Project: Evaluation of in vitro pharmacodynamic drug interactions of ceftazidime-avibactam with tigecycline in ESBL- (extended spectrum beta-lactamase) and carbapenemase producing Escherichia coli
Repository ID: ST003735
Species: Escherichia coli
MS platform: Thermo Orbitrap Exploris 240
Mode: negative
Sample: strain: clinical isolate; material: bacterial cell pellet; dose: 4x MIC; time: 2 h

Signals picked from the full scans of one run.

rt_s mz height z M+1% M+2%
84 280.095 9.8e4 - - -
84 191.058 9.6e4 - - -
84 238.093 8.6e4 - - -
84 169.124 8.4e4 - - -
84 256.096 8.4e4 - - -
84 246.100 8.2e4 - - -
85 257.116 1.5e5 - - -
85 292.132 1.4e5 - - -
85 268.132 1.4e5 - - -
85 162.983 1.1e5 - - -
85 263.105 9.6e4 - - -
85 346.154 8.8e4 - - -
85 229.121 8.7e4 - - -
85 281.127 8.3e4 - - -
85 694.987 8.1e4 - - -
86 297.153 2.0e6 1 16 4
86 271.228 2.2e5 - - -
86 673.463 1.6e5 2 78 -
86 136.991 1.5e5 - - -
86 294.111 1.1e5 - - -
86 199.099 8.2e4 - - -
86 245.140 8.2e4 - - -
86 431.211 7.8e4 - - -
86 201.113 5.0e5 - - -
86 204.089 2.6e5 - - -
86 201.078 1.9e5 - - -
86 170.073 1.4e5 - - -
86 141.092 1.3e5 - - -
86 307.143 1.2e5 - - -
86 121.030 1.2e5 - - -
86 323.169 9.9e4 - - -
87 587.359 2.5e5 - - -
87 467.142 2.1e5 - - -
87 375.180 1.7e5 - - -
87 156.999 1.1e5 - - -
87 331.150 9.6e4 - - -
87 307.159 8.3e4 - - -
87 236.106 1.9e6 1 14 -
87 221.155 1.3e6 1 14 -
87 220.147 3.1e5 - - -
87 309.171 2.4e5 - - -
87 700.988 1.6e5 - - -
87 291.200 1.5e5 - - -
87 86.000 8.3e4 - - -
88 329.153 3.0e5 - - -
88 191.108 1.5e5 - - -
88 266.151 1.4e5 - - -
88 309.153 1.2e5 - - -
88 63.993 9.1e4 - - -
89 293.165 1.7e5 - - -
89 356.172 1.6e5 - - -
89 182.989 1.1e5 - - -
89 293.107 7.8e4 - - -
89 159.031 2.8e5 - - -
89 137.036 2.6e5 - - -
89 164.047 2.6e5 - - -
89 176.058 2.1e5 - - -
89 174.042 1.9e5 - - -
89 243.197 1.7e5 - - -
89 186.042 1.6e5 - - -
89 172.052 1.6e5 - - -
89 178.062 1.5e5 - - -
89 140.047 1.4e5 - - -
89 180.078 1.3e5 - - -
89 217.073 1.2e5 - - -
89 162.031 1.1e5 - - -
89 177.042 1.1e5 - - -
89 64.019 1.0e5 - - -
89 176.047 9.6e4 - - -
89 189.042 9.4e4 - - -
89 258.100 7.7e4 - - -
90 90.010 2.1e6 - - -
90 91.030 1.9e6 - - -
90 133.052 1.8e6 1 6 -
90 66.010 1.5e6 - - -
90 99.020 1.5e6 - - -
90 163.063 1.4e6 - - -
90 67.030 1.3e6 - - -
90 68.014 1.2e6 - - -
90 108.020 1.2e6 - - -
90 65.999 1.1e6 - - -
90 124.052 1.1e6 - - -
90 69.010 1.0e6 - - -
90 122.036 9.5e5 - - -
90 116.026 7.8e5 - - -
90 104.026 6.8e5 - - -
90 66.018 5.3e5 - - -
90 105.046 5.2e5 - - -
90 79.030 4.9e5 - - -
90 95.025 3.8e5 - - -
90 84.028 3.6e5 - - -
90 93.010 3.6e5 - - -
90 110.036 3.6e5 - - -
90 120.020 3.5e5 - - -
90 147.031 3.3e5 - - -
90 89.015 3.2e5 - - -
90 160.063 2.7e5 - - -
90 98.025 2.6e5 - - -
90 119.036 2.5e5 - - -
90 106.044 2.4e5 - - -
90 97.004 2.3e5 - - -
90 148.063 2.3e5 - - -
90 94.005 2.1e5 - - -
90 135.020 1.9e5 - - -
90 64.007 1.9e5 - - -
90 146.047 1.7e5 - - -
90 96.009 1.6e5 - - -
90 74.025 1.6e5 - - -
90 85.004 1.6e5 - - -
90 98.036 1.6e5 - - -
90 701.995 1.6e5 - - -
90 86.025 1.4e5 - - -
90 139.051 1.3e5 - - -
90 138.031 1.2e5 - - -
90 165.042 1.1e5 - - -
90 123.020 1.1e5 - - -
90 152.047 1.0e5 - - -
90 65.022 1.0e5 - - -
90 84.020 1.0e5 - - -
90 123.031 1.0e5 - - -
90 169.087 7.9e4 - - -
91 100.999 1.7e6 - - -
91 249.113 1.4e6 1 16 -
91 115.015 4.2e5 - - -
91 61.989 2.0e5 - - -
91 75.009 1.8e5 - - -
91 277.184 1.6e5 - - -
91 686.972 1.5e5 - - -
91 311.187 1.4e5 - - -
91 197.155 1.0e5 - - -
91 84.009 9.2e4 - - -
91 707.995 8.3e4 - - -
91 83.058 5.5e5 - - -
91 750.526 5.0e5 - - -
91 79.944 4.9e5 - - -
91 205.160 2.4e5 - - -
91 168.103 1.7e5 - - -
91 337.206 1.1e5 - - -
91 743.487 1.1e5 - - -
91 298.130 9.8e4 - - -
92 130.041 1.5e6 - - -
92 134.036 7.1e5 - - -
92 117.021 6.2e5 - - -
92 236.097 6.0e5 - - -
92 134.060 4.5e5 - - -
92 143.036 4.2e5 - - -
92 161.047 3.5e5 - - -
92 108.057 3.0e5 - - -
92 146.073 2.7e5 - - -
92 146.036 2.4e5 - - -
92 108.040 2.3e5 - - -
92 121.028 2.3e5 - - -
92 135.031 2.2e5 - - -
92 150.031 2.1e5 - - -
92 121.041 2.0e5 - - -
92 115.051 1.7e5 - - -
92 142.041 1.6e5 - - -
92 156.032 1.5e5 - - -
92 93.046 1.5e5 - - -
92 158.073 1.5e5 - - -
92 132.040 1.4e5 - - -
92 164.083 1.4e5 - - -
92 229.181 1.2e5 - - -
92 80.002 1.2e5 - - -
92 157.052 2.0e6 - - -
92 237.090 1.8e6 - - -
92 225.090 1.8e6 1 10 -
92 198.079 1.7e6 - - -
92 252.100 1.6e6 1 14 -
92 223.074 1.4e6 - - -
92 159.068 1.3e6 - - -
92 184.063 1.2e6 - - -
92 266.116 1.1e6 - - -
92 227.105 1.1e6 - - -
92 210.079 1.0e6 - - -
92 239.105 9.8e5 - - -
92 240.100 9.3e5 - - -
92 175.063 9.0e5 - - -
92 196.063 8.6e5 - - -
92 264.101 8.6e5 - - -
92 212.094 8.2e5 - - -
92 305.127 8.0e5 - - -
92 211.074 7.8e5 - - -
92 254.116 7.7e5 - - -
92 279.111 7.5e5 - - -
92 173.083 7.3e5 - - -
92 293.127 7.1e5 - - -
92 226.085 7.1e5 - - -
92 238.085 7.0e5 - - -
92 158.047 6.8e5 - - -
92 278.116 6.6e5 - - -
92 251.105 6.6e5 - - -
92 199.074 6.6e5 - - -
92 174.079 6.5e5 - - -
92 182.047 6.3e5 - - -
92 183.068 6.1e5 - - -
92 215.105 6.0e5 - - -
92 280.132 6.0e5 - - -
92 161.083 5.9e5 - - -
92 188.094 5.8e5 - - -
92 216.089 5.7e5 - - -
92 332.138 5.7e5 - - -
92 185.083 5.6e5 - - -
92 187.074 5.5e5 - - -
92 189.078 5.5e5 - - -
92 205.073 5.4e5 - - -
92 291.111 5.0e5 - - -
92 243.100 4.9e5 - - -
92 255.100 4.9e5 - - -
92 214.074 4.8e5 - - -
92 202.074 4.7e5 - - -
92 201.090 4.6e5 - - -
92 249.090 4.5e5 - - -
92 250.085 4.4e5 - - -
92 187.063 4.4e5 - - -
92 229.084 4.3e5 - - -
92 173.047 4.3e5 - - -
92 224.094 4.2e5 - - -
92 241.085 4.1e5 - - -
92 177.078 3.9e5 - - -
92 241.121 3.9e5 - - -
92 190.074 3.7e5 - - -
92 276.101 3.7e5 - - -
92 188.058 3.7e5 - - -
92 170.047 3.7e5 - - -
92 200.058 3.4e5 - - -
92 265.121 3.4e5 - - -
92 162.079 3.3e5 - - -
92 162.067 3.3e5 - - -
92 228.089 3.2e5 - - -
92 270.111 3.2e5 - - -
92 156.057 3.1e5 - - -
92 181.052 3.1e5 - - -
92 214.110 3.1e5 - - -
92 230.105 3.0e5 - - -
92 269.116 2.9e5 - - -
92 228.101 2.8e5 - - -
92 268.095 2.8e5 - - -
92 160.052 2.7e5 - - -
92 262.085 2.7e5 - - -
92 197.058 2.7e5 - - -
92 222.079 2.6e5 - - -
92 226.110 2.5e5 - - -
92 191.094 2.4e5 - - -
92 227.069 2.3e5 - - -
92 235.074 2.3e5 - - -
92 203.094 2.3e5 - - -
92 212.058 2.1e5 - - -
92 165.078 1.9e5 - - -
92 249.153 1.9e5 - - -
92 185.058 1.8e5 - - -
92 277.145 1.5e5 - - -
92 295.155 1.5e5 - - -
92 230.068 1.3e5 - - -
92 232.084 1.3e5 - - -
92 355.196 1.3e5 - - -
93 165.023 1.5e6 - - -
93 255.124 9.5e5 1 20 -
93 759.518 4.6e5 1 41 -
93 341.180 1.9e5 - - -
93 771.518 1.7e5 - - -
93 295.183 1.5e5 - - -
93 787.549 1.4e5 - - -
93 85.949 1.2e5 - - -
93 235.098 1.0e5 - - -
94 691.455 1.1e6 1 43 -
94 717.471 9.0e5 1 34 -
94 201.000 8.2e5 - - -
94 722.505 6.7e5 1 30 -
94 76.500 6.4e5 - - -
94 761.534 6.2e5 1 47 -
94 665.440 3.9e5 - - -
94 845.657 3.7e5 1 65 -
94 763.513 3.5e5 - - -
94 705.471 2.5e5 1 40 -
94 735.482 2.4e5 - - -
94 687.980 2.3e5 - - -
94 202.997 2.2e5 - - -
94 731.487 2.0e5 - - -
94 215.165 1.9e5 - - -
94 299.161 1.8e5 - - -
94 209.155 2.1e6 1 13 -
94 660.461 1.9e6 1 40 -
94 269.140 1.4e6 - - -
94 230.983 1.1e6 - - -
94 728.523 8.8e5 1 44 -
94 691.512 7.8e5 1 31 -
94 206.960 6.1e5 - - -
94 321.138 5.6e5 - - -
94 700.490 5.4e5 1 54 -
94 674.476 4.6e5 1 29 -
94 79.615 4.2e5 - - -
94 101.025 4.2e5 - - -
94 229.145 4.0e5 - - -
94 730.540 3.8e5 1 61 -
94 273.134 3.8e5 - - -
94 76.611 2.9e5 - - -
94 211.134 2.9e5 - - -
94 676.492 2.8e5 - - -
94 285.134 2.7e5 - - -
94 241.145 2.2e5 - - -
94 499.237 2.2e5 - - -
94 267.091 2.1e5 - - -
94 79.391 1.9e5 - - -
94 183.139 1.6e5 - - -
94 239.129 1.5e5 - - -
94 199.134 1.5e5 - - -
94 87.009 1.5e5 - - -
94 327.181 1.3e5 - - -
95 116.935 2.2e6 - - -
95 200.093 2.2e6 - - -
95 177.092 2.1e6 1 13 -
95 434.760 2.0e6 2 60 -
95 420.745 1.9e6 - - -
95 173.118 1.8e6 - - -
95 194.974 1.8e6 - - -
95 123.902 1.7e6 - - -
95 421.753 1.6e6 2 40 -
95 131.036 1.4e6 - - -
95 163.040 1.3e6 - - -
95 187.134 1.3e6 - - -
95 147.947 1.2e6 - - -
95 181.018 1.2e6 - - -
95 459.206 1.1e6 - - -
95 371.117 1.1e6 - - -
95 156.103 1.0e6 - - -
95 85.030 9.7e5 - - -
95 435.252 9.2e5 - - -
95 183.103 8.8e5 - - -
95 199.109 8.5e5 - - -
95 169.087 7.9e5 - - -
95 259.109 7.8e5 - - -
95 227.129 7.8e5 - - -
95 207.012 7.6e5 - - -
95 266.074 7.4e5 - - -
95 351.185 7.3e5 - - -
95 196.972 7.1e5 - - -
95 216.994 6.8e5 - - -
95 634.445 6.3e5 1 43 -
95 163.077 6.0e5 - - -
95 125.900 6.0e5 - - -
95 201.150 5.9e5 - - -
95 433.752 5.9e5 2 64 -
95 136.052 5.6e5 - - -
95 845.514 5.6e5 - - -
95 251.059 5.5e5 - - -
95 228.161 5.4e5 - - -
95 185.118 5.3e5 - - -
95 159.103 4.9e5 - - -
95 149.945 4.8e5 - - -
95 277.123 4.8e5 - - -
95 275.140 4.6e5 - - -
95 356.104 4.5e5 - - -
95 871.529 4.3e5 - - -
95 447.768 4.3e5 2 50 -
95 257.140 4.2e5 - - -
95 205.087 4.1e5 - - -
95 187.098 4.0e5 - - -
95 213.113 3.9e5 - - -
95 199.098 3.7e5 - - -
95 167.038 3.4e5 - - -
95 91.055 3.1e5 - - -
95 215.129 3.0e5 - - -
95 233.985 3.0e5 - - -
95 211.098 2.8e5 - - -
95 201.113 2.7e5 - - -
95 103.957 2.5e5 - - -
95 143.072 2.5e5 - - -
95 127.077 2.4e5 - - -
95 127.897 2.4e5 - - -
95 243.160 2.3e5 - - -
95 155.072 2.2e5 - - -
95 245.140 2.2e5 - - -
95 134.047 2.0e5 - - -
95 243.124 1.9e5 - - -
95 275.011 1.9e5 - - -
95 180.033 1.8e5 - - -
95 241.031 1.7e5 - - -
95 225.150 1.7e5 - - -
95 243.171 1.7e5 - - -
95 203.940 1.5e5 - - -
95 239.970 1.4e5 - - -
95 171.958 1.1e5 - - -
95 166.051 1.1e5 - - -
96 212.835 2.2e6 - - -
96 214.833 2.1e6 - - -
96 223.799 1.6e6 - - -
96 101.061 1.6e6 - - -
96 312.731 1.5e6 - - -
96 169.098 1.5e6 - - -
96 221.801 1.5e6 - - -
96 464.279 1.2e6 - - -
96 314.729 1.1e6 - - -
96 325.120 1.1e6 - - -
96 310.733 8.4e5 - - -
96 225.796 8.3e5 - - -
96 216.830 8.0e5 - - -
96 157.087 5.4e5 - - -
96 316.727 4.5e5 - - -
96 125.899 4.3e5 - - -
